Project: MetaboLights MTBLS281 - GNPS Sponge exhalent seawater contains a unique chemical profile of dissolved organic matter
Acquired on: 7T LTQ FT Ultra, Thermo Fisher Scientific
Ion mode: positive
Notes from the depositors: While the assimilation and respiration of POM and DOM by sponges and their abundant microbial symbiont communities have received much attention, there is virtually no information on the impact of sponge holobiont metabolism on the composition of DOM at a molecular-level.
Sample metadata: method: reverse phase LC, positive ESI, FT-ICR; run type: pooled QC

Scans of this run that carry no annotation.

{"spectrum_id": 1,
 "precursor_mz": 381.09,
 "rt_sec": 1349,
 "peaks": [[160.9181,44],[199.0554,65],[235.1960,75],[237.1183,79],[247.2036,44],[253.2078,66],[260.1304,30],[265.0658,35],[283.2586,31],[301.2757,33],[309.0384,109],[319.0710,47],[321.1806,85],[323.1496,38],[324.9056,43],[335.0720,193],[336.2876,35],[337.1772,30],[339.2161,29],[339.9645,106],[345.1122,85],[349.0269,30],[351.0110,41],[353.2308,120],[362.1444,277],[363.0522,999],[364.2220,58],[372.6660,43]]}

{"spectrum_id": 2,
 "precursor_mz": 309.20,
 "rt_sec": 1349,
 "peaks": [[130.1350,34],[159.1373,33],[169.1331,38],[181.1151,41],[182.0258,30],[183.1816,39],[197.9927,30],[213.1881,32],[221.1026,30],[221.7578,42],[231.2671,50],[240.9526,29],[249.2782,67],[250.1801,32],[251.1563,51],[253.1284,26],[263.0662,128],[267.2213,73],[268.1277,60],[269.0513,27],[272.9975,147],[277.1859,66],[281.2612,60],[288.2794,31],[290.3136,119],[291.1333,999],[292.1133,96],[293.2112,34]]}

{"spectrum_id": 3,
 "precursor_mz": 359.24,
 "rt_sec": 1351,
 "peaks": [[161.0187,32],[171.1155,36],[213.2685,28],[217.1352,33],[231.0983,68],[238.1663,38],[250.2653,50],[251.1768,43],[257.0913,28],[261.0448,40],[271.2718,40],[273.2080,35],[281.1772,33],[296.1298,67],[298.2215,34],[299.1374,44],[303.0728,42],[313.2828,157],[315.2650,85],[316.1998,96],[317.3448,37],[318.2486,48],[323.2756,113],[327.1104,38],[330.2341,61],[339.8976,47],[341.1572,999],[342.0465,260]]}

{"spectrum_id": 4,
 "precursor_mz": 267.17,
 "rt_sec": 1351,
 "peaks": [[98.8810,158],[129.1124,44],[149.0876,37],[154.8523,246],[163.0627,24],[165.9735,39],[181.0898,69],[183.2120,22],[187.8153,34],[191.1283,35],[193.1577,27],[197.0876,32],[203.1717,43],[207.1512,124],[210.9687,550],[221.0507,166],[222.0267,52],[222.7432,35],[224.1111,57],[225.0484,54],[226.0254,29],[230.8823,78],[235.1062,116],[239.2045,176],[249.0529,999],[250.0806,54],[262.1584,25],[267.1681,143]]}

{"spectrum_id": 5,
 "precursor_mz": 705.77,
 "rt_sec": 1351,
 "peaks": [[253.3040,139],[300.8615,70],[310.3331,70],[335.2645,107],[347.2855,91],[349.3258,240],[357.2118,173],[400.9544,78],[479.2411,184],[480.2458,180],[498.1756,118],[517.3636,64],[520.3681,151],[560.1479,139],[565.4147,84],[572.9326,82],[577.5927,267],[588.3218,285],[597.9948,65],[613.2039,61],[622.9646,112],[645.8981,257],[660.5021,123],[669.0249,189],[670.4892,66],[678.3983,191],[687.2328,999],[688.2020,642]]}

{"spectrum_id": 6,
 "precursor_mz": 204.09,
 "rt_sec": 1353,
 "peaks": [[83.8898,23],[109.0333,27],[122.1088,62],[125.9707,492],[136.1679,25],[138.0146,126],[143.9810,58],[147.0032,24],[161.0115,26],[162.0051,70],[162.9785,123],[167.8770,373],[176.1995,79],[183.2283,34],[186.0494,999],[187.0727,88],[189.1079,69]]}

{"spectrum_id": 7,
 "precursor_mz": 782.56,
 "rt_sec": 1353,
 "peaks": [[409.1176,173],[439.3717,203],[444.4643,261],[475.8696,199],[503.4864,190],[521.8225,174],[571.3165,562],[578.2453,556],[580.8411,281],[594.2024,187],[606.6361,424],[636.2542,627],[640.5781,134],[655.2708,334],[662.5743,146],[664.5587,241],[666.1660,533],[690.3617,173],[724.4101,236],[729.5071,270],[738.0077,354],[738.5722,202],[740.3503,205],[746.3104,424],[750.5570,198],[763.5861,621],[764.4099,999],[766.3644,162]]}

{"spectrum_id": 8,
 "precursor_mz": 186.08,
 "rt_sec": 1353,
 "peaks": [[88.0885,36],[103.9869,30],[112.0684,49],[116.0646,30],[118.0681,28],[126.0139,249],[126.9810,93],[129.1670,24],[130.0760,111],[138.0231,102],[139.9480,64],[142.0296,96],[144.0464,285],[157.1228,40],[158.1024,49],[167.9854,999],[168.8091,24],[170.9383,24],[176.7887,43]]}

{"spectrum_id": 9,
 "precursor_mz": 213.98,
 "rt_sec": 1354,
 "peaks": [[84.9627,164],[87.9152,80],[111.0146,69],[115.9240,65],[128.0973,69],[130.0645,336],[130.9315,36],[137.0315,43],[154.0038,111],[154.8504,89],[156.0960,52],[157.1751,80],[157.9748,363],[167.1925,102],[168.0823,247],[169.0506,86],[171.1506,127],[172.1496,302],[172.8881,673],[176.9502,32],[178.1559,71],[185.0538,166],[185.7981,191],[195.1540,159],[196.1755,999],[197.0634,162],[198.1692,48],[199.1528,40]]}

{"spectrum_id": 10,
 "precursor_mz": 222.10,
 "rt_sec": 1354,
 "peaks": [[98.0067,33],[107.0314,28],[112.9094,50],[116.0966,49],[121.0404,88],[122.9722,37],[130.0513,74],[136.0496,48],[137.1490,59],[140.0804,27],[147.0838,30],[148.1147,348],[151.1184,70],[151.9722,35],[162.0411,88],[163.0171,221],[165.0855,61],[170.1504,30],[178.0486,232],[178.9372,101],[180.0466,194],[180.8385,55],[194.0066,65],[201.9209,37],[203.1912,147],[204.0936,999],[205.1495,176],[207.2024,85]]}

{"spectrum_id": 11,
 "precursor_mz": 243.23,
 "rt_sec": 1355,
 "peaks": [[110.9382,44],[122.9341,101],[125.0061,44],[146.8924,27],[149.0759,23],[159.1776,72],[165.0638,77],[169.1330,72],[170.1380,25],[175.0198,29],[179.1570,47],[183.0923,40],[185.1548,59],[187.0931,141],[197.1354,197],[198.1940,59],[199.0740,38],[199.9218,51],[201.1253,165],[202.0854,161],[207.1435,95],[215.0929,194],[216.0686,38],[225.0772,999],[226.1158,204],[227.2197,53],[228.2438,109],[229.0611,35]]}

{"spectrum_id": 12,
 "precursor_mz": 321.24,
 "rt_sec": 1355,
 "peaks": [[122.9195,40],[173.0740,34],[180.2277,35],[191.0881,28],[197.0544,32],[215.1164,57],[217.2248,29],[233.1366,39],[235.1500,33],[247.1689,37],[249.1963,63],[251.2023,46],[257.0588,67],[259.0875,39],[261.0542,47],[263.1498,51],[265.1645,52],[267.0573,31],[274.9946,263],[276.1411,92],[277.1518,135],[279.0561,84],[285.1913,209],[286.2098,30],[293.1621,128],[300.1343,52],[303.0880,999],[303.9839,211]]}

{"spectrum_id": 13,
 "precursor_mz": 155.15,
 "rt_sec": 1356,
 "peaks": [[72.9294,999],[98.9315,30],[108.9479,48],[111.1499,28],[112.0390,29],[112.9624,85],[113.8457,538],[126.9112,33],[137.0703,144],[138.0078,36]]}

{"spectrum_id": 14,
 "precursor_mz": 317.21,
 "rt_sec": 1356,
 "peaks": [[106.9120,23],[149.1295,58],[175.0824,64],[177.1222,50],[189.1658,35],[190.1394,33],[201.1248,22],[204.9778,92],[210.9408,26],[215.2460,73],[217.1531,32],[227.2689,25],[229.1498,41],[233.2015,67],[239.1432,33],[243.0952,75],[245.0993,25],[253.2415,78],[255.3090,23],[257.1557,52],[258.1636,38],[261.1905,71],[271.1699,550],[273.1930,41],[275.0814,41],[281.1250,68],[299.1369,999],[300.1134,35]]}

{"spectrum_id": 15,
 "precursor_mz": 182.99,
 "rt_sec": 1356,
 "peaks": [[104.9709,35],[108.8749,22],[123.0642,41],[125.0201,46],[137.0496,27],[138.1084,22],[139.0886,20],[139.9364,25],[141.0486,36],[141.8379,999],[155.0520,58],[164.9616,133],[165.9935,24],[168.1181,39]]}

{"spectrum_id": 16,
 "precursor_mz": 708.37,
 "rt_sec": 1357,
 "peaks": [[203.0271,149],[280.1698,440],[352.7954,285],[386.7803,162],[402.7768,239],[433.0137,356],[459.2581,234],[494.2774,169],[523.3632,520],[528.0728,260],[532.6734,262],[536.0750,211],[563.3627,109],[605.0974,207],[620.5104,197],[626.1940,424],[635.3514,288],[648.4955,296],[652.4583,87],[662.5846,223],[663.3630,98],[664.0980,197],[665.0496,231],[668.7554,999],[672.2325,438],[689.9946,871],[690.5302,962],[698.5261,124]]}

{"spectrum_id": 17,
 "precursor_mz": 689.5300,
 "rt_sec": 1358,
 "peaks": [[233.2346,101],[253.0942,160],[380.0719,80],[432.0222,125],[435.1171,76],[437.2581,70],[445.0750,75],[446.8058,121],[461.4360,137],[475.1885,77],[527.0683,88],[558.2806,75],[573.2559,124],[616.2233,108],[631.2461,146],[634.5961,95],[640.0290,173],[643.5887,81],[644.1614,100],[645.1131,252],[645.6195,102],[653.1639,228],[654.2433,184],[656.9785,171],[660.1356,113],[671.1489,999],[672.1366,140],[679.4326,107]]}

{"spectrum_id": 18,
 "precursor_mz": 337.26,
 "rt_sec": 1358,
 "peaks": [[128.9612,29],[145.0043,23],[149.0103,26],[175.1961,20],[207.0027,83],[209.2337,42],[224.8471,21],[237.0629,46],[247.2335,26],[253.0963,41],[255.1510,23],[259.0795,24],[261.0436,23],[263.0652,23],[265.3304,22],[275.2476,42],[277.1050,102],[278.2268,34],[279.1528,22],[280.0770,22],[291.2352,62],[292.0696,80],[294.1862,51],[295.1841,23],[301.1174,125],[309.2472,40],[319.1140,999],[320.1013,107]]}

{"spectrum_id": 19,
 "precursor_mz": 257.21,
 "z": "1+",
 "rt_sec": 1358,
 "peaks": [[113.9470,40],[148.8737,33],[161.1579,44],[168.9885,65],[173.0280,42],[179.1642,64],[182.9927,35],[187.0662,33],[197.0415,91],[198.1735,99],[198.9814,64],[199.9856,45],[201.0736,62],[211.0929,129],[211.9566,27],[213.0305,86],[214.1449,45],[215.0458,190],[216.0946,28],[221.1100,139],[225.2262,48],[227.1849,27],[228.1550,46],[229.1907,174],[230.1198,37],[239.0464,999],[240.1754,271],[242.0970,48]]}

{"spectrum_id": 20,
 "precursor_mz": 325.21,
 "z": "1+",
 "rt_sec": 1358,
 "peaks": [[183.1162,52],[209.1387,23],[213.0482,44],[221.1163,174],[225.1535,27],[237.1226,24],[239.1456,87],[251.2385,27],[265.0805,22],[267.0138,32],[268.0634,239],[269.1750,999],[279.0656,95],[283.1231,42],[289.1663,106],[293.1305,46],[307.0083,480],[308.1554,74]]}

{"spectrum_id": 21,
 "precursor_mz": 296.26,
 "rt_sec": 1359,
 "peaks": [[177.1198,35],[188.1329,61],[194.0576,47],[213.1352,49],[220.2784,51],[222.1418,49],[224.1986,56],[225.1912,36],[233.2028,54],[236.1824,116],[237.1267,154],[238.2355,74],[239.0794,84],[240.2158,52],[250.3097,185],[253.1587,51],[254.2765,91],[255.0710,71],[260.1576,107],[261.2480,74],[264.7661,61],[267.1021,50],[268.1982,73],[269.2872,37],[278.0887,999],[279.1165,460],[289.7675,48],[296.2561,207]]}

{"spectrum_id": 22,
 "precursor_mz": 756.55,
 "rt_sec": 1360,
 "peaks": [[388.3938,166],[452.4197,165],[465.8987,121],[493.1195,115],[529.8366,94],[549.2324,247],[552.5995,114],[572.7095,83],[599.9583,131],[611.3919,203],[624.2815,97],[628.5014,130],[630.0371,150],[632.0981,182],[636.6293,90],[668.1489,116],[674.4796,196],[692.2034,117],[695.5640,143],[699.1166,135],[712.0515,207],[712.9449,321],[720.6549,223],[724.9166,503],[732.5512,86],[735.0211,531],[738.2706,999],[739.2607,402]]}

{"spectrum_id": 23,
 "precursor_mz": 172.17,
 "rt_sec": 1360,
 "peaks": [[59.8938,77],[72.0159,94],[84.9541,23],[86.0218,32],[87.9594,41],[89.0560,263],[90.0567,214],[112.0183,77],[112.9304,99],[115.9591,372],[126.1417,79],[127.0354,31],[130.0951,999],[131.0123,162],[154.0648,227],[155.1138,94]]}

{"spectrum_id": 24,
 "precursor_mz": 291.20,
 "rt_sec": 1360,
 "peaks": [[94.9763,27],[151.0390,40],[163.0188,38],[165.1526,39],[173.1320,38],[175.0602,52],[184.1350,29],[193.0752,32],[202.1088,34],[203.2354,80],[205.1977,90],[215.0939,31],[217.1285,104],[219.1538,55],[227.2579,32],[229.0952,37],[231.1588,149],[235.1355,69],[245.1026,176],[246.0969,114],[247.2329,70],[249.2173,267],[250.0282,70],[255.1396,100],[259.0762,67],[263.2166,88],[273.0872,999],[274.0233,106]]}

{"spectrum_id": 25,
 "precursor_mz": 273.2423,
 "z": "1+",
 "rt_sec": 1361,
 "peaks": [[89.9755,33],[114.0363,44],[133.0135,28],[136.1449,27],[152.9400,48],[172.0611,40],[175.1404,55],[191.0347,35],[198.9793,38],[203.1641,27],[204.9375,32],[209.1709,41],[211.0817,31],[213.1905,63],[214.0909,160],[215.2712,60],[217.1587,94],[227.1479,115],[228.2038,94],[229.1199,83],[231.0721,45],[237.1147,71],[241.2065,102],[245.1713,187],[246.0489,112],[255.1105,999],[256.1010,166],[265.2291,35]]}

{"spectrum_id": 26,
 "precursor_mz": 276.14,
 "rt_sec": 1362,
 "peaks": [[117.9292,29],[138.1506,36],[150.1457,27],[159.1674,38],[176.1395,33],[188.0709,57],[190.1399,48],[191.0141,50],[199.9089,74],[202.0095,171],[203.1982,42],[204.1304,44],[208.1345,44],[215.9618,59],[218.1080,28],[219.9981,242],[230.2691,172],[231.2071,50],[232.1612,78],[233.2611,56],[234.1246,151],[240.1622,38],[244.0897,77],[248.0453,133],[257.1947,63],[258.0593,999],[259.2088,121],[261.2141,65]]}

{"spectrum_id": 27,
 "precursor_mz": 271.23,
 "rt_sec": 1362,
 "peaks": [[104.9595,169],[161.1529,31],[169.0140,50],[183.1609,37],[187.2087,56],[189.0372,59],[193.1134,27],[197.1658,71],[201.1214,49],[203.0219,42],[207.1414,47],[209.2195,42],[211.2317,115],[212.2468,33],[213.1426,51],[215.0404,85],[217.0854,159],[225.1161,52],[225.9192,44],[227.2353,63],[228.1578,56],[229.0616,68],[235.1515,677],[240.0713,27],[241.2625,29],[243.0507,246],[253.0105,999],[254.0686,89]]}

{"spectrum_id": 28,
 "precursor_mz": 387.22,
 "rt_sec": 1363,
 "peaks": [[157.1236,23],[197.1672,30],[201.1703,48],[229.0357,37],[245.1741,36],[247.1362,49],[249.0840,33],[257.0771,120],[260.1166,69],[260.8678,25],[263.1940,22],[285.0600,97],[304.9952,32],[315.2895,21],[325.1457,37],[326.2198,27],[327.3017,57],[331.1119,999],[341.1550,138],[342.7817,60],[351.0873,81],[355.0611,26],[357.2376,28],[359.3419,298],[360.2361,38],[369.1789,526],[370.0546,68]]}

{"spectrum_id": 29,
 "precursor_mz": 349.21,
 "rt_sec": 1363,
 "peaks": [[121.0003,21],[177.1081,35],[189.2394,22],[190.9973,31],[195.1880,38],[199.2372,24],[202.9641,21],[216.2284,23],[217.1812,23],[247.0992,31],[247.9915,32],[252.8739,20],[272.0031,27],[285.1626,35],[289.1167,76],[290.9853,47],[295.2797,36],[303.0378,125],[304.1273,29],[304.9449,33],[313.1954,185],[314.1547,27],[321.2531,51],[330.0712,96],[331.1440,999],[332.1677,116],[340.1866,28],[340.9697,26]]}

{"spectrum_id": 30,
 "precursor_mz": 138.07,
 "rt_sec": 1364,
 "peaks": [[68.9515,64],[84.9487,36],[94.0957,94],[95.9314,999],[109.9035,825],[120.1247,426],[121.1135,252],[123.1280,124]]}
